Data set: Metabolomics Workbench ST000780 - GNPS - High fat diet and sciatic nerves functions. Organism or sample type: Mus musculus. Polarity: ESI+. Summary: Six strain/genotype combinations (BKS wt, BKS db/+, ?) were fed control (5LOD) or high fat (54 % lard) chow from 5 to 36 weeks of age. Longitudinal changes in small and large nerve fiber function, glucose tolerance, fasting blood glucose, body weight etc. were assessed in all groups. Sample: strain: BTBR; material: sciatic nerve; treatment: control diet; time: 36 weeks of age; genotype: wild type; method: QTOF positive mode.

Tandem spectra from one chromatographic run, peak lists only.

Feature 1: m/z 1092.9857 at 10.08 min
264.269	4
427.305	1
618.614	2
630.616	17
632.632	3
648.627	15
666.637	1
792.667	1
793.671	3
1074.920	100
1075.928	2

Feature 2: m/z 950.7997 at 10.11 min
264.244	1
265.253	1
339.287	1
380.292	1
381.300	1
449.361	1
463.378	2
464.385	1
465.392	3
491.373	3
493.388	19
509.381	9
521.419	2
537.408	1
577.522	1
601.512	2
602.521	1
603.534	17
605.505	1
605.536	1
619.526	4
679.570	3
745.625	1
748.650	1
763.665	3
773.625	2
774.656	4
791.674	2
792.671	3
808.636	1
947.739	1
950.796	100

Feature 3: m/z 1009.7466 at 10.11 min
116.967	5
184.073	9
195.036	100
522.449	2
550.505	7
551.494	2
813.075	3
814.714	2
815.665	7
815.697	19
815.724	7
821.735	6
827.715	2
851.697	11
851.722	3
1006.540	3

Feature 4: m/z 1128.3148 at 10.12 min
195.036	1
207.033	1
221.083	4
264.269	1
281.051	4
295.105	1
341.018	3
355.070	10
369.124	1
415.034	1
429.089	12
489.061	2
503.107	3
577.126	1
614.635	1
632.642	1
633.630	1
651.152	1
872.701	1
1109.946	17
1110.931	2
1111.282	3
1111.336	1
1124.736	1
1128.313	100

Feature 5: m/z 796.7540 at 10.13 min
211.206	1
212.211	1
237.221	1
238.222	1
239.236	2
240.240	1
495.438	5
496.444	14
497.446	14
521.455	25
522.459	81
523.464	100
524.475	55
525.478	58
549.486	19
550.490	65
551.494	84
552.503	8
553.509	11
577.519	1
578.521	7
579.525	11
616.602	1
779.695	3
794.170	2

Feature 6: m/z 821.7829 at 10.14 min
95.088	1
121.103	2
123.118	1
135.118	2
137.133	1
149.133	1
211.206	2
219.211	2
237.222	6
238.226	3
239.238	3
240.242	1
265.253	2
266.257	1
311.258	2
312.263	1
313.274	2
521.455	45
522.458	57
523.470	9
524.475	17
546.717	2
547.469	64
548.472	83
549.483	85
550.487	100
552.027	3
575.501	41
576.504	62
577.518	9
578.520	21
603.533	2
604.537	7
786.702	2
804.713	17
819.109	6

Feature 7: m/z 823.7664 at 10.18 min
237.220	2
238.223	2
239.233	2
521.452	4
522.455	15
523.462	26
524.467	24
525.479	11
526.480	8
547.470	6
548.473	31
549.478	75
550.485	100
551.491	99
552.495	79
575.499	3
576.503	15
577.506	33
578.511	37
579.524	7
580.524	6
806.718	8
821.113	2

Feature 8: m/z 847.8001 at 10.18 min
121.102	2
135.117	2
149.133	1
219.211	2
237.221	6
238.224	3
239.236	2
245.226	1
263.236	5
264.240	3
265.252	4
266.255	2
311.257	4
312.261	2
313.273	2
339.287	2
340.291	2
546.716	1
547.466	61
548.470	78
549.482	46
550.485	58
573.482	47
574.485	64
575.496	88
576.499	100
577.512	2
578.074	4
578.513	3
601.515	15
602.518	34
603.531	4
604.534	12
812.714	6
830.724	38
845.035	7

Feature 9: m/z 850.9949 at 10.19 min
237.220	2
238.222	2
239.235	2
265.250	3
313.269	2
547.468	9
548.473	22
549.478	42
550.482	63
551.488	50
552.495	32
553.496	22
573.486	8
574.487	15
575.494	33
576.499	68
577.505	94
578.510	100
579.513	68
601.517	3
602.519	6
603.528	6
604.529	11
605.528	8
606.539	2
815.724	2
833.733	20
847.749	3
848.026	3

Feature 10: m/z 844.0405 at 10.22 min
125.002	2
184.074	100
185.073	6
548.489	2
549.464	12
572.467	13
575.490	4
577.523	1
659.618	4
826.670	3

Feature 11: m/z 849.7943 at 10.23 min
237.221	1
238.225	1
239.231	1
263.237	1
264.239	2
265.248	2
312.262	1
313.269	1
314.278	1
547.472	6
548.474	24
549.479	48
550.485	54
551.493	44
552.496	33
553.507	1
554.513	1
573.486	5
574.490	25
575.495	57
576.502	90
577.509	100
578.512	84
579.527	2
580.527	1
602.522	4
603.524	11
604.529	11
605.538	3
606.543	2
814.724	3
832.734	22
847.037	4

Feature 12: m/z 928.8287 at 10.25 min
83.086	1
100.113	10
184.073	1
928.826	100

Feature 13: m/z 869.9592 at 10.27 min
184.075	14
208.003	2
239.230	8
251.236	2
521.462	4
535.445	9
535.470	69
537.493	22
547.456	6
547.477	13
549.486	83
561.485	87
563.501	100
575.501	81
577.506	18
577.533	1
589.521	25
591.536	20
600.527	3

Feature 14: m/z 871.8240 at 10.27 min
184.073	57
185.078	6
261.217	5
263.244	5
287.238	4
312.262	4
313.278	5
337.275	4
339.294	7
549.479	9
550.490	15
550.515	4
571.473	10
572.475	22
573.487	92
574.487	40
575.503	100
576.504	18
576.530	4
577.520	20
578.516	5
597.481	6
598.494	21
599.498	60
600.501	42
601.519	81
602.523	11
603.530	12
604.538	18
686.602	4
813.705	10
836.733	8
837.766	4
854.726	43
855.729	14
855.753	24

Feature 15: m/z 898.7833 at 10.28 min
121.102	2
135.117	2
149.133	2
245.227	4
247.242	2
261.221	8
263.237	12
265.253	6
317.247	2
319.263	4
337.274	6
339.289	10
525.465	4
543.475	2
573.484	3
575.501	6
597.581	3
599.497	94
600.529	2
601.104	5
601.512	100
602.550	4
602.776	2
602.919	4
603.122	7
603.318	3
603.527	34
615.522	2
617.511	3
627.532	8
769.637	2
783.655	2
863.744	18
881.750	87
895.901	8
898.775	57

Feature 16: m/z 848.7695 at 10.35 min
95.087	1
121.102	2
123.117	1
135.117	2
219.210	1
237.221	5
239.237	4
247.242	2
265.253	7
311.257	2
313.273	4
339.288	3
547.469	5
547.729	3
549.481	100
550.471	3
550.685	2
550.823	1
551.021	6
551.377	2
551.503	9
573.659	3
575.496	93
576.509	3
576.729	1
577.072	5
577.511	84
578.530	3
578.749	1
578.889	1
579.093	4
603.529	42
813.724	2
831.737	19
846.046	6
848.759	40

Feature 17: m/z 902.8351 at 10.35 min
59.063	5
184.073	23
185.077	5
339.284	4
573.476	4
576.498	6
577.510	7
578.510	5
579.518	7
580.525	5
587.506	17
589.517	21
597.867	3
599.505	4
600.511	10
601.514	54
602.513	76
603.519	100
604.528	59
605.533	52
606.543	9
615.541	5
620.586	4
629.538	4
844.682	10
867.763	5
869.763	4
885.774	66
899.861	4

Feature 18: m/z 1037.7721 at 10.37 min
116.967	6
134.979	3
181.132	5
195.037	100
205.021	3
550.493	7
551.493	9
823.745	6
843.682	3
843.723	3
848.784	15
849.772	45
850.795	14
853.732	6
879.695	13
879.736	53
879.767	6
1020.768	3

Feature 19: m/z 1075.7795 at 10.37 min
116.968	2
195.035	96
217.023	6
264.271	4
626.517	1
631.605	5
848.767	6
849.754	2
880.735	25
881.743	87
1057.903	8
1075.780	100

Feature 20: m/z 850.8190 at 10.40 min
237.220	1
238.224	1
239.235	2
240.240	1
265.252	2
266.255	2
313.271	1
314.276	1
548.474	1
549.484	31
550.487	77
551.491	77
552.503	15
553.507	16
575.500	32
576.503	87
577.507	100
578.518	69
579.521	74
603.532	3
604.535	11
605.538	15
815.733	1
833.746	11
848.038	5

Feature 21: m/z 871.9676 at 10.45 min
184.073	100
185.077	8
573.494	3
574.489	13
575.499	8
576.499	4
599.499	3
600.512	10
687.641	3
813.696	3
854.728	6

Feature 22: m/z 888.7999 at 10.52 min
135.117	1
247.241	1
251.237	2
263.238	3
265.253	5
325.273	1
327.290	1
339.289	4
561.484	1
573.485	3
575.501	35
577.515	2
587.500	1
587.630	3
589.513	100
591.105	1
591.528	47
601.515	51
603.529	69
615.532	8
617.547	33
853.757	3
871.771	24
885.943	5
888.792	60

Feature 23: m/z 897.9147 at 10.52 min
151.152	2
184.071	4
245.233	4
247.245	9
251.239	5
263.239	5
265.251	14
325.272	4
339.281	8
339.293	6
573.480	8
575.501	41
576.505	4
587.650	3
589.514	99
591.527	67
592.800	3
598.475	6
598.496	3
599.490	5
600.510	11
601.516	72
602.520	7
603.529	100
606.231	2
615.509	4
615.537	11
615.558	2
617.542	64
838.609	4
853.735	3
853.760	3
871.768	11
880.716	3
880.748	8
888.812	9

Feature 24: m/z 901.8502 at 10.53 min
121.102	1
135.117	1
245.225	2
247.241	2
263.236	7
264.240	3
265.252	6
266.255	3
319.263	1
337.273	2
339.288	7
340.292	4
528.481	1
574.488	2
575.499	2
576.503	3
577.515	2
578.518	4
599.498	4
599.586	2
600.503	8
600.583	2
601.512	82
602.516	100
603.528	55
604.530	64
605.550	2
606.547	4
627.528	2
628.533	4
629.547	1
630.549	4
866.761	10
883.765	1
884.769	55
898.908	6

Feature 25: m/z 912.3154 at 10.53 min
203.177	1
287.247	1
589.518	5
591.531	16
601.505	1
603.513	2
603.535	6
605.847	1
606.848	2
607.854	24
608.813	2
608.858	26
609.861	24
610.872	19
610.937	1
611.880	15
612.876	5
612.900	2
613.518	9
613.874	2
613.894	3
613.915	1
615.520	1
615.534	1
617.534	1
623.487	4
625.498	1
625.522	1
630.622	1
639.523	2
653.550	1
825.547	2
895.781	3
905.754	26
909.407	2
912.307	100

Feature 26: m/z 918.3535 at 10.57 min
59.063	12
601.519	5
602.518	1
603.529	3
604.526	2
605.537	1
612.888	7
613.891	85
614.892	9
615.533	7
616.527	1
617.547	10
618.550	5
619.551	3
620.556	2
900.781	1
900.808	1
918.349	100

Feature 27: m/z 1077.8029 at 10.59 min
116.969	3
134.976	1
184.077	2
195.036	87
217.015	4
604.537	1
708.585	1
795.682	2
797.675	1
851.781	1
877.775	2
881.749	5
882.761	14
883.719	6
883.761	87
907.759	1
1059.938	8
1077.796	100

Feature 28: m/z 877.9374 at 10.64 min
135.118	1
239.238	2
247.243	2
265.253	6
266.257	3
313.274	2
314.277	1
339.289	3
340.293	2
550.489	1
575.502	7
575.674	1
576.505	13
576.674	2
577.514	75
578.517	100
579.530	3
580.094	4
580.530	4
602.598	2
603.530	56
604.533	80
605.552	5
606.548	11
842.760	2
860.773	16
874.987	5

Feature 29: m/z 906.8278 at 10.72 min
265.252	1
266.257	1
267.260	1
578.515	1
602.518	1
603.528	5
604.536	18
605.540	41
606.543	53
607.547	33
608.560	2
609.562	1
633.569	1
889.801	4
903.918	1
906.826	100

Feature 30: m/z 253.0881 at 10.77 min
59.064	46
88.938	3
114.952	3
116.969	81
134.980	7
150.958	1
152.989	3
193.001	1
195.037	100
253.090	11

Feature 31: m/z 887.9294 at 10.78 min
59.064	4
184.073	18
185.076	4
573.478	3
575.506	5
587.537	41
588.539	86
589.555	53
590.555	100
601.514	16
602.520	31
603.532	13
604.516	3
604.537	12
605.542	11
607.546	2
615.557	3
616.560	3
616.579	2
788.621	4
870.795	41
872.693	8

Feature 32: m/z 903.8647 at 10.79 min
135.117	1
247.242	2
265.253	6
266.256	3
339.289	4
340.293	3
575.499	2
576.504	4
577.516	1
578.520	3
601.517	11
601.597	1
602.520	20
602.600	2
603.529	79
604.532	100
605.553	13
606.144	6
606.546	20
629.547	2
630.550	4
631.562	1
632.566	3
868.778	3
886.788	24
900.916	5

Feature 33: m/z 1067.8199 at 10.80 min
116.968	5
184.073	4
195.036	93
872.678	2
872.712	4
873.710	50
909.779	4
1064.393	1
1067.810	100

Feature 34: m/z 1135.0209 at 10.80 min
264.269	5
485.388	1
586.583	2
604.603	6
614.622	4
632.630	11
650.642	2
1117.002	100
1135.013	53

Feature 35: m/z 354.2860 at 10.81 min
57.073	2
59.050	10
87.046	4
89.063	2
101.099	7
103.075	63
119.070	3
145.118	2
163.131	5
175.135	35
195.036	4
232.984	3
273.261	2
337.200	3
337.279	3
354.289	100

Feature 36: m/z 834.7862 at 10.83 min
71.088	1
184.073	1
339.285	2
535.505	71
537.523	73
547.470	2
549.486	13
561.524	88
563.536	98
575.502	32
576.505	1
577.513	8
589.553	10
591.578	2
817.763	23
832.143	1
834.785	100

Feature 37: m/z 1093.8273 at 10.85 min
116.970	5
134.983	1
181.136	1
195.036	99
237.081	1
606.560	2
632.579	1
899.702	4
899.752	2
899.778	1
907.802	3
909.801	9
911.795	5
931.850	3
935.801	30
998.760	1
998.794	11
998.820	1
1028.807	3
1028.831	1
1028.863	9
1040.864	3
1058.856	1
1058.886	7
1075.953	2
1075.997	1
1076.770	3
1093.825	100

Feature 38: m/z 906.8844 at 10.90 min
265.252	4
266.256	3
267.263	2
339.289	1
340.292	1
341.303	2
342.309	1
575.502	1
576.504	4
577.513	11
578.521	21
579.525	20
603.532	30
604.534	73
605.539	93
606.549	99
607.552	100
608.567	4
609.568	4
631.563	5
632.568	19
633.571	24
634.582	3
635.585	4
871.793	2
889.807	13
903.922	6

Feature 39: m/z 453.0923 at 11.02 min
195.042	3
217.018	29
217.113	2
259.066	100
312.257	2
453.091	33

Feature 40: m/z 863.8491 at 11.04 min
547.469	2
548.473	2
562.523	3
563.537	53
564.540	100
565.553	8
566.555	17
575.499	4
576.501	6
577.518	6
578.518	12
589.553	25
590.556	50
591.569	11
592.569	25
603.530	5
604.535	10
618.590	3
846.791	26
861.049	1
